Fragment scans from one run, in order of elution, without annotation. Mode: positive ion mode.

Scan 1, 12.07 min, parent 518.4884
**abundant [25-100%]** 158.9566, 226.9523, 253.1097, 284.2714, 383.1844, 471.3784, 518.4868
**less abundant [5-25%]** 175.9521, 305.2276, 359.2480, 382.0950, 421.2563, 472.2598, 515.4574

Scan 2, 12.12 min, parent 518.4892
**abundant [25-100%]** 158.9601, 178.9992, 226.9454, 242.1123, 243.9386, 249.1101, 249.1446, 273.1646, 295.3395, 308.1709, 347.1782, 476.5485, 518.4884
**less abundant [5-25%]** 194.0921

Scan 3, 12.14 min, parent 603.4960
**abundant [25-100%]** 158.9617, 177.0857, 220.2566, 226.9522, 227.9532, 290.2582, 298.2932, 326.3080, 339.2852, 357.2188, 360.2061, 362.9237, 450.3209, 601.5137

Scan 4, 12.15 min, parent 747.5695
**abundant [25-100%]** 135.1220, 164.0073, 184.0743, 270.9792, 336.9376, 625.5128, 679.2030, 701.4521, 701.5192, 744.4988, 744.7230, 745.5023, 745.6323, 747.5704

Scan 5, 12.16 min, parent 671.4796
**abundant [25-100%]** 125.9050, 226.9501, 329.2419, 342.0056, 362.9253, 603.4973, 604.4912, 669.5367, 669.5759, 669.6469
**less abundant [5-25%]** 158.9620, 399.1745, 481.3497, 607.5010

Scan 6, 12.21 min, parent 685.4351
**abundant [25-100%]** 683.5833, 683.6194, 685.4363
**less abundant [5-25%]** 97.1002, 133.0861, 157.0976, 237.2169, 311.2606, 311.2972, 313.2690, 399.3500, 528.2830, 543.5927, 618.5789

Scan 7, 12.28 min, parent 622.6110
**abundant [25-100%]** 226.9510, 311.2951, 338.3433, 622.6135
**less abundant [5-25%]** 108.0837, 130.0021, 216.9241, 216.9547, 236.2347, 264.2599, 312.2903, 339.3417, 356.3668, 608.5779

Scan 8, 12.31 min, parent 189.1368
**abundant [25-100%]** 70.0052, 106.9044, 108.9040, 119.0688, 133.0861, 172.1085, 173.1101, 174.1127

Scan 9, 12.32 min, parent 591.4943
**abundant [25-100%]** 226.9435, 245.2205, 303.2262, 312.3225, 556.2933, 591.4905
**less abundant [5-25%]** 135.0066, 262.2506, 263.2533, 277.1836, 296.9520, 420.9018, 435.2260, 458.2192

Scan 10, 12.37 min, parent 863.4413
**abundant [25-100%]** 226.9515
**less abundant [5-25%]** 158.9628, 175.1249, 226.8148, 227.9554, 228.9590, 270.0804, 293.0985, 293.1346, 294.9355, 423.2596, 434.8859, 795.6322
**low abundance [0-5%]** 591.4894

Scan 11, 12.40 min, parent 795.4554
**abundant [25-100%]** 158.9648, 226.9515
**less abundant [5-25%]** 136.1158, 164.0075, 184.0759, 184.9854, 227.9800, 591.4956, 595.2556, 641.6035, 662.6203, 725.5099, 727.4667, 793.6992

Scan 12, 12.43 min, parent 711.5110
**abundant [25-100%]** 95.0822, 164.0126, 164.9206, 167.1452, 188.0630, 219.2043, 357.2041, 481.3281, 493.8802, 548.3185, 588.3895, 643.5279, 644.5427, 711.5043

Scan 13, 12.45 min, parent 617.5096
**abundant [25-100%]** 361.0793, 615.5367, 617.5093
**less abundant [5-25%]** 129.9839, 158.9629, 226.9428, 263.1275, 401.1844, 403.2907, 417.2658, 427.1765, 485.4436, 613.0608, 614.2285

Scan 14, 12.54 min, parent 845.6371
**abundant [25-100%]** 158.9646, 174.1314, 183.1882, 184.0696, 226.9513, 257.2659, 356.2277, 602.1815, 617.5355, 640.5490, 698.5609, 842.8153, 843.7402, 845.6378

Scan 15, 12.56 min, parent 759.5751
**abundant [25-100%]** 226.9486, 354.8909, 704.4923, 717.4989, 757.6649, 759.5742
**less abundant [5-25%]** 164.0075, 216.9256, 228.9546, 306.8562, 352.9017, 355.0047, 362.9212, 461.3494

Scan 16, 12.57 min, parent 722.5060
**abundant [25-100%]** 243.9369, 271.9729, 359.2541, 367.1705, 379.9159, 573.4570, 685.4438, 719.4796
**less abundant [5-25%]** 131.0833, 158.9709, 226.9497, 301.2137, 651.5265, 718.5410

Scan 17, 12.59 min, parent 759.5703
**abundant [25-100%]** 135.1268, 184.0736, 216.9252, 226.9532, 308.9467, 362.9283, 375.3101, 430.9113, 621.4460, 653.5231, 698.6551, 713.1449, 756.6726, 759.5777

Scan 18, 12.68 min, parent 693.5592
**abundant [25-100%]** 218.9249, 352.8973, 693.5629
**less abundant [5-25%]** 113.1413, 115.0875, 116.0712, 158.9690, 199.0953, 226.9579, 397.3414, 425.1810, 430.9421, 627.5651, 691.6600

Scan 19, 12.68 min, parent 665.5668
**abundant [25-100%]** 123.0118, 138.0020, 164.0051, 181.0838, 226.9496, 249.1576, 309.2687, 335.8946, 338.3413, 362.9347, 393.3076, 465.2198, 639.2183, 665.5587

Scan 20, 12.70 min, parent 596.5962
**abundant [25-100%]** 311.2918, 312.3273, 313.3268, 593.4864, 596.5969
**less abundant [5-25%]** 257.0874, 333.1808, 339.2860, 340.3493, 457.2535, 482.3111, 488.0723, 571.9821, 593.9536

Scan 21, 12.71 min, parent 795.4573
**abundant [25-100%]** 81.0321, 158.9635, 185.0722, 202.1945, 226.9526, 291.2016, 313.2657, 321.1902, 440.1948, 464.3624, 525.1199, 699.5604, 736.8751, 793.5189

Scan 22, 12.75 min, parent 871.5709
**abundant [25-100%]** 226.9535, 227.9178, 233.0844, 293.1839, 547.5281, 593.2742, 594.6163, 595.2977, 617.5044, 624.8630, 638.8845, 767.7571, 867.7931, 871.5789

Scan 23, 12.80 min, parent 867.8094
**abundant [25-100%]** 147.1140, 217.1246, 226.9469, 265.1026, 270.9900, 291.2627, 362.9272, 430.9125, 592.4984, 593.2769, 594.2773, 702.8674, 830.3380, 833.2692

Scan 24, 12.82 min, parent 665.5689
**abundant [25-100%]** 158.9661, 226.9507, 311.2947, 430.9157, 525.2789, 663.1786, 663.4609, 665.5609
**less abundant [5-25%]** 90.9752, 216.9310, 329.2386, 391.1999, 551.4530, 634.5948

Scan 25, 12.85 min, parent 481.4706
**abundant [25-100%]** 193.1209, 230.9362, 238.0938, 240.2278, 241.2376, 242.2457, 255.2600, 450.7733
**less abundant [5-25%]** 184.1613, 242.9490, 243.2430, 244.2497, 312.0872, 479.2477

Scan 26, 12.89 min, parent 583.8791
**abundant [25-100%]** 158.9678, 226.9520, 227.9536, 242.9211, 243.9392, 263.1177, 264.1317, 268.2595, 311.9256, 333.1515, 362.9362, 469.2912, 548.2770, 581.4486

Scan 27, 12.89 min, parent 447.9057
**abundant [25-100%]** 158.9628, 177.0860, 197.9715, 226.9457, 242.9242, 259.0171, 331.2180, 377.2162, 391.2157, 395.2348, 403.2865, 431.2351, 445.2387, 445.2888

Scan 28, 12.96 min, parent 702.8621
**abundant [25-100%]** 226.9500, 362.9267
**less abundant [5-25%]** 158.9643, 217.1157, 227.9572, 294.9379, 308.2656, 430.9167
**low abundance [0-5%]** 69.9686, 137.0736, 244.9745, 325.2342, 329.2387, 329.2856

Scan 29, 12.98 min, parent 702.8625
**abundant [25-100%]** 226.9511, 362.9245
**less abundant [5-25%]** 158.9618, 227.9583, 294.9356, 363.9260, 430.9171
**low abundance [0-5%]** 181.9706, 230.9299, 306.2258, 331.1829, 364.9290, 431.2761, 632.5519

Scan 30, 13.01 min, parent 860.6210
**abundant [25-100%]** 97.0667, 152.8289, 226.9540, 253.1919, 362.9320, 385.8793, 465.1976, 518.2907, 535.2905, 589.9147, 606.0229, 796.5218, 796.5756, 850.0298

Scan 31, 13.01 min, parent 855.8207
**abundant [25-100%]** 115.0724, 226.9491, 335.1799, 362.9306, 378.8863, 385.1841, 430.9079, 446.8834, 448.9039, 498.8917, 523.4747, 788.9072, 851.8516, 853.5685

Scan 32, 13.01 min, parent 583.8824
**abundant [25-100%]** 226.9527, 242.9232, 243.9421, 301.2479, 310.9073, 311.0125, 311.2967, 311.9253, 378.8968, 385.2310, 566.8882, 581.2847, 581.6028, 582.3170

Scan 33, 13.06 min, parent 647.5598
**abundant [25-100%]** 137.0128, 158.9610, 226.9492, 242.9188, 243.9380, 644.5355, 645.4949, 645.5978, 647.5623
**less abundant [5-25%]** 294.9382, 295.1918, 392.3214, 407.3133, 645.4635

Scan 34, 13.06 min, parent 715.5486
**abundant [25-100%]** 647.5566
**less abundant [5-25%]** 127.0074, 158.9647, 189.1578, 226.9489, 333.2411, 337.2787, 362.9227, 378.2740, 378.9009, 445.3238, 548.5172, 648.5713, 712.6008

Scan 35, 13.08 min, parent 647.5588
**abundant [25-100%]** 140.0326, 226.9499, 242.9217, 243.9414, 465.7849, 645.5782, 647.5543
**less abundant [5-25%]** 154.0039, 158.9654, 158.9875, 171.0109, 392.3146, 393.2906, 625.5767

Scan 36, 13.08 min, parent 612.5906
**abundant [25-100%]** 311.2921, 612.5896
**less abundant [5-25%]** 110.1004, 130.9012, 226.9488, 228.9570, 260.7639, 283.2602, 311.3333, 398.2327, 475.1941, 541.2240, 544.5096, 580.3445

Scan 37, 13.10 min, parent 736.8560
**abundant [25-100%]** 158.9601, 226.9510, 361.2719, 362.9245, 378.2760, 430.9120, 498.8963, 536.8711, 566.8821, 599.5224, 665.5685, 666.5688, 667.5653, 733.4994

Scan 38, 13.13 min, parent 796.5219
**abundant [25-100%]** 158.9611, 226.9493, 362.9279, 570.8441, 732.4819, 796.5148
**less abundant [5-25%]** 226.9779, 287.0236, 362.9660, 376.9585, 665.5737, 728.5333, 734.5085, 735.3928

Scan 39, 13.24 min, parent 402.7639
**abundant [25-100%]** 341.1774, 342.1782
**less abundant [5-25%]** 93.0698, 104.1069, 166.0715, 184.0713, 198.9626, 214.9218, 232.9270, 237.2222, 238.0439, 325.2079, 343.1859, 359.1910

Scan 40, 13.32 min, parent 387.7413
**abundant [25-100%]** 176.9443, 214.9172, 232.9287, 250.9436, 252.9446, 310.1636, 317.1788, 322.9021, 341.1754, 342.2218, 347.9821, 359.1808, 365.2617, 374.8005

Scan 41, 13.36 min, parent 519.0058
**abundant [25-100%]** 380.8915, 409.2864, 438.2502, 451.4865, 453.9738, 464.3430, 467.7307, 480.4896, 481.4748, 498.4977, 499.0058, 499.5080, 507.4958, 508.0032

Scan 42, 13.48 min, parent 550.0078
**abundant [25-100%]** 98.9741, 115.9599, 117.9575, 117.9855, 149.0168, 378.9355, 395.4743, 418.8376, 433.3216, 435.3361, 450.4631, 462.9424, 480.4889, 507.1382

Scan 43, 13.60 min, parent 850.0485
**abundant [25-100%]** 112.9062, 357.0829, 443.9693, 496.7651, 516.1728, 575.9396, 635.2394, 661.8149, 678.7981, 684.7023, 688.2564, 807.9958, 808.1103, 809.0052

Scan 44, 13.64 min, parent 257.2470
**abundant [25-100%]** 140.9329, 146.9918, 174.9007, 178.9458, 194.9851, 198.9148, 202.8929, 216.0555, 216.9229, 216.9489, 234.9533, 236.9437, 252.9496, 254.9480

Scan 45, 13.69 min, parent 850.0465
**abundant [25-100%]** 340.9209, 437.2230, 593.7704, 596.4634, 632.7409, 666.3104, 673.7706, 719.0353, 744.3315, 747.1179, 748.7062, 802.5399, 808.0053, 850.0405

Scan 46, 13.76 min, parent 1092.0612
**abundant [25-100%]** 171.0632, 918.9155
**less abundant [5-25%]** 168.1130, 169.0452, 172.0661, 176.9981, 561.8361, 756.3443, 824.5676, 872.0189, 888.7139, 917.0775, 942.5618, 943.9790

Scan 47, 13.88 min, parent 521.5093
**abundant [25-100%]** 360.8821, 395.4772, 404.8692, 413.2605, 413.3900, 423.2343, 424.0530, 451.4893, 475.8062, 480.4907, 483.2059, 498.4874, 507.4967, 508.9868

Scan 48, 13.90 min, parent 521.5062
**abundant [25-100%]** 339.9303, 348.9889, 382.8532, 384.8913, 395.4826, 409.1828, 442.4903, 451.4880, 451.9557, 489.9888, 498.4942, 498.9832, 499.4915, 507.4987

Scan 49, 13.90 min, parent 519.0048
**abundant [25-100%]** 378.8320, 395.4200, 395.4886, 424.4667, 433.4782, 433.9026, 442.4950, 451.4892, 458.9510, 460.4777, 480.4802, 498.4897, 499.1448, 507.4926

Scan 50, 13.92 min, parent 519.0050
**abundant [25-100%]** 347.9196, 360.8555, 386.4615, 395.4806, 423.0337, 442.4963, 444.4856, 449.8059, 451.4839, 480.4755, 498.4878, 507.4990, 507.9995, 510.4999

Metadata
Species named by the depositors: Bryozoan and Tunicates
Instrument: maXis
Preparation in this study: Invertebrate extracts analysed by UPLC-MS/MS on a maXis instrument.
Study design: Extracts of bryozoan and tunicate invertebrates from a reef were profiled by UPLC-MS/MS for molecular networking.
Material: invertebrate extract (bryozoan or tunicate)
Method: UPLC-MS/MS, maXis
Data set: Moorea Reef Invertebrate Interactions UPLC MS/MS
Tags: SILAC, Yeast
